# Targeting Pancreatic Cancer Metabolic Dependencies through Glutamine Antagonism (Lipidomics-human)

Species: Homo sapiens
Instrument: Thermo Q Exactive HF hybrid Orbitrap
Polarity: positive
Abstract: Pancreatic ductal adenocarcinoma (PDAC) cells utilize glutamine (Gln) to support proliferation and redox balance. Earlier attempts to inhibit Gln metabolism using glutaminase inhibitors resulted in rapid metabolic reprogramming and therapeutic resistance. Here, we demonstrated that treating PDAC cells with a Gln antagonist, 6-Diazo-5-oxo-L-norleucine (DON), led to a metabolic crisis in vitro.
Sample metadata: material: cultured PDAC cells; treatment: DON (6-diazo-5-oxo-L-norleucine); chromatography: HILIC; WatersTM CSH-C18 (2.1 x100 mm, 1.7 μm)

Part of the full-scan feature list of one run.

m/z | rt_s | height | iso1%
121.4552 | 1561 | 2.6e4 | -
252.0489 | 1562 | 4.4e4 | -
121.5013 | 1562 | 2.5e4 | -
398.7605 | 1566 | 2.7e4 | -
316.8148 | 1568 | 8.5e4 | -
322.8315 | 1569 | 2.5e4 | -
234.8695 | 1572 | 1.7e5 | -
266.8655 | 1572 | 3.6e4 | -
252.0491 | 1572 | 3.5e4 | -
121.4559 | 1572 | 2.5e4 | -
300.8410 | 1576 | 6.3e4 | -
340.8336 | 1576 | 2.5e4 | -
334.8164 | 1576 | 2.4e4 | -
121.4566 | 1577 | 2.6e4 | -
178.9032 | 1579 | 1.2e5 | -
146.9257 | 1579 | 2.5e4 | -
284.8671 | 1583 | 5.1e4 | -
218.8956 | 1584 | 1.8e5 | -
252.8709 | 1584 | 5.7e4 | -
318.8426 | 1584 | 3.1e4 | -
121.4987 | 1587 | 2.5e4 | -
203.1715 | 1587 | 2.4e4 | -
212.0401 | 1590 | 3.1e4 | -
121.4535 | 1608 | 2.5e4 | -
212.1499 | 1609 | 3.2e4 | -
143.0110 | 1611 | 2.5e4 | -
308.8858 | 1611 | 2.4e4 | -
212.0391 | 1616 | 3.4e4 | -
234.9179 | 1620 | 2.4e4 | -
121.4977 | 1623 | 2.5e4 | -
121.4545 | 1638 | 2.4e4 | -
74.0856 | 1645 | 2.7e4 | -
121.5001 | 1651 | 2.4e4 | -
74.1088 | 1654 | 2.8e4 | -
121.4980 | 1663 | 2.5e4 | -
121.4534 | 1677 | 2.4e4 | -
121.4985 | 1680 | 2.4e4 | -
212.1515 | 1681 | 3.5e4 | -
121.4995 | 1691 | 2.5e4 | -
147.9838 | 1695 | 2.5e4 | -
121.5018 | 1697 | 2.4e4 | -
121.4579 | 1698 | 2.5e4 | -
212.0401 | 1705 | 3.4e4 | -
74.0856 | 1706 | 2.5e4 | -
121.5004 | 1715 | 2.5e4 | -
120.1023 | 1716 | 4.1e4 | -
121.4995 | 1716 | 2.5e4 | -
121.4563 | 1723 | 2.4e4 | -
212.0389 | 1729 | 3.5e4 | -
121.4570 | 1737 | 2.5e4 | -
121.4571 | 1744 | 2.6e4 | -
121.4585 | 1749 | 2.4e4 | -
162.0089 | 1756 | 3.7e4 | -
121.5033 | 1756 | 2.4e4 | -
224.9145 | 1758 | 5.1e4 | -
226.9127 | 1758 | 4.4e4 | -
121.4605 | 1768 | 2.5e4 | -
121.5040 | 1770 | 2.4e4 | -
121.4604 | 1780 | 2.5e4 | -
121.5051 | 1793 | 2.4e4 | -
